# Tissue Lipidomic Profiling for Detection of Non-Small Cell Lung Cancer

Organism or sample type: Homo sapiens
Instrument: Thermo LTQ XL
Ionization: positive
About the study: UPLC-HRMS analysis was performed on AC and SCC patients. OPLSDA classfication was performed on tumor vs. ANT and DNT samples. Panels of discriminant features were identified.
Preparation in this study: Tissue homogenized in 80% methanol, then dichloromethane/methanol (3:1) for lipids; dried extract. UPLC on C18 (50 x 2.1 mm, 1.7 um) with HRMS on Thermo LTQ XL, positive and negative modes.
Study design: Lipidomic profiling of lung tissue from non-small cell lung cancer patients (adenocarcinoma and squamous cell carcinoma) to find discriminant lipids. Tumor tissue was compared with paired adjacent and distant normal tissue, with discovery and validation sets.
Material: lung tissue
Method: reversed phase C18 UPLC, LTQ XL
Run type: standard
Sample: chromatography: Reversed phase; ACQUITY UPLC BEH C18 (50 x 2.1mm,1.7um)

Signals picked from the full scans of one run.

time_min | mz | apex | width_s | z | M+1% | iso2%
8.41 | 356.3157 | 1.8e5 | 70 | - | - | -
8.43 | 559.5169 | 2.3e5 | 51 | - | - | -
8.43 | 206.0457 | 1.8e5 | 79 | - | - | -
8.43 | 323.0552 | 1.7e5 | 61 | - | - | -
8.43 | 184.1696 | 1.4e5 | 16 | - | - | -
8.43 | 311.1639 | 1.4e5 | 14 | - | - | -
8.45 | 176.1182 | 1.9e5 | 127 | - | - | -
8.45 | 727.4645 | 1.6e5 | 9 | - | - | -
8.47 | 791.5617 | 2.8e5 | 150 | - | - | -
8.49 | 108.0560 | 2.1e5 | 190 | - | - | -
8.49 | 132.1383 | 1.3e5 | 9 | - | - | -
8.49 | 186.2216 | 1.3e5 | 18 | - | - | -
8.53 | 504.3195 | 1.8e5 | 20 | - | - | -
8.55 | 175.1189 | 2.7e5 | 569 | - | - | -
8.55 | 470.4399 | 1.8e5 | 9 | - | - | -
8.55 | 765.5758 | 1.7e5 | 11 | - | - | -
8.55 | 145.0495 | 1.6e5 | 7 | - | - | -
8.55 | 268.2270 | 1.3e5 | 13 | - | - | -
8.57 | 189.1134 | 2.6e5 | 754 | - | - | -
8.57 | 122.0966 | 2.2e5 | 90 | - | - | -
8.57 | 223.1177 | 2.2e5 | 93 | - | - | -
8.57 | 201.1131 | 1.7e5 | 19 | - | - | -
8.57 | 152.1182 | 1.6e5 | 45 | - | - | -
8.57 | 256.2269 | 1.6e5 | 11 | - | - | -
8.57 | 135.1016 | 1.6e5 | 22 | - | - | -
8.59 | 200.2372 | 2.0e5 | 80 | - | - | -
8.59 | 277.2160 | 1.8e5 | 34 | - | - | -
8.59 | 167.0927 | 1.6e5 | 11 | - | - | -
8.59 | 518.4930 | 1.2e5 | 14 | - | - | -
8.61 | 193.1223 | 1.7e5 | 13 | - | - | -
8.61 | 154.0862 | 1.5e5 | 8 | - | - | -
8.61 | 170.0661 | 1.5e5 | 15 | - | - | -
8.61 | 486.3899 | 1.4e5 | 13 | - | - | -
8.61 | 133.1012 | 1.2e5 | 7 | - | - | -
8.63 | 179.1178 | 1.9e5 | 62 | - | - | -
8.63 | 502.3163 | 1.9e5 | 14 | - | - | -
8.65 | 272.2582 | 2.2e5 | 34 | - | - | -
8.65 | 312.2531 | 1.9e5 | 48 | - | - | -
8.65 | 113.0600 | 1.6e5 | 13 | - | - | -
8.67 | 143.1178 | 1.7e5 | 18 | - | - | -
8.67 | 101.0714 | 1.5e5 | 14 | - | - | -
8.69 | 451.3221 | 1.8e5 | 27 | - | - | -
8.69 | 146.1175 | 1.8e5 | 18 | - | - | -
8.69 | 168.1019 | 1.6e5 | 18 | - | - | -
8.69 | 341.3050 | 1.6e5 | 33 | - | - | -
8.69 | 510.3249 | 1.6e5 | 9 | - | - | -
8.69 | 213.1130 | 1.5e5 | 18 | - | - | -
8.69 | 283.1902 | 1.5e5 | 12 | - | - | -
8.69 | 176.1070 | 1.5e5 | 41 | - | - | -
8.69 | 317.1959 | 1.4e5 | 11 | - | - | -
8.69 | 135.1168 | 1.4e5 | 11 | - | - | -
8.69 | 255.2317 | 1.3e5 | 13 | - | - | -
8.69 | 193.1083 | 1.3e5 | 12 | - | - | -
8.71 | 208.0393 | 2.4e5 | 234 | - | - | -
8.73 | 160.0968 | 1.7e5 | 27 | - | - | -
8.73 | 488.3941 | 1.4e5 | 12 | - | - | -
8.77 | 796.6759 | 2.3e5 | 94 | 1 | 56 | -
8.77 | 166.0863 | 2.2e5 | 585 | - | - | -
8.77 | 795.5653 | 1.8e5 | 25 | - | - | -
8.77 | 328.2844 | 1.5e5 | 8 | - | - | -
8.77 | 357.3554 | 1.3e5 | 20 | - | - | -
8.79 | 814.6024 | 1.5e5 | 14 | - | - | -
8.79 | 121.0861 | 1.5e5 | 15 | - | - | -
8.79 | 355.3399 | 1.3e5 | 8 | - | - | -
8.81 | 470.4396 | 1.7e5 | 9 | - | - | -
8.83 | 786.5340 | 1.7e5 | 6 | - | - | -
8.83 | 720.6321 | 1.3e5 | 16 | - | - | -
8.85 | 119.0898 | 2.2e5 | 522 | - | - | -
8.85 | 180.0866 | 1.6e5 | 18 | - | - | -
8.85 | 387.1798 | 1.3e5 | 6 | - | - | -
8.85 | 213.1128 | 1.2e5 | 12 | - | - | -
8.86 | 406.3515 | 1.8e5 | 18 | - | - | -
8.86 | 256.2268 | 1.6e5 | 12 | - | - | -
8.86 | 526.4311 | 1.6e5 | 78 | - | - | -
8.86 | 158.0712 | 1.5e5 | 9 | - | - | -
8.86 | 236.1675 | 1.4e5 | 8 | - | - | -
8.86 | 121.1267 | 1.2e5 | 27 | - | - | -
8.86 | 569.5696 | 1.2e5 | 7 | - | - | -
8.88 | 466.3371 | 1.7e5 | 53 | - | - | -
8.88 | 382.3313 | 1.5e5 | 12 | - | - | -
8.90 | 237.1848 | 1.4e5 | 7 | - | - | -
8.92 | 740.6299 | 4.0e5 | 115 | - | - | -
8.92 | 392.2877 | 1.6e5 | 11 | - | - | -
8.92 | 242.2840 | 1.4e5 | 16 | - | - | -
8.92 | 227.1640 | 1.1e5 | 7 | - | - | -
8.94 | 146.0600 | 1.9e5 | 54 | - | - | -
8.94 | 159.1015 | 1.7e5 | 68 | - | - | -
8.94 | 146.0712 | 1.7e5 | 46 | - | - | -
8.94 | 655.5380 | 1.7e5 | 9 | - | - | -
8.94 | 420.2143 | 1.3e5 | 9 | - | - | -
8.96 | 399.2359 | 1.8e5 | 31 | - | - | -
8.98 | 131.1624 | 2.3e5 | 699 | - | - | -
8.98 | 120.0558 | 2.3e5 | 755 | - | - | -
8.98 | 614.8862 | 1.8e5 | 8 | - | - | -
8.98 | 135.1016 | 1.7e5 | 8 | - | - | -
9.00 | 152.1069 | 1.7e5 | 47 | - | - | -
9.00 | 172.0868 | 1.6e5 | 29 | - | - | -
9.00 | 173.0784 | 1.6e5 | 12 | - | - | -
9.02 | 805.5785 | 1.4e5 | 13 | - | - | -
9.04 | 297.2616 | 1.7e5 | 66 | - | - | -
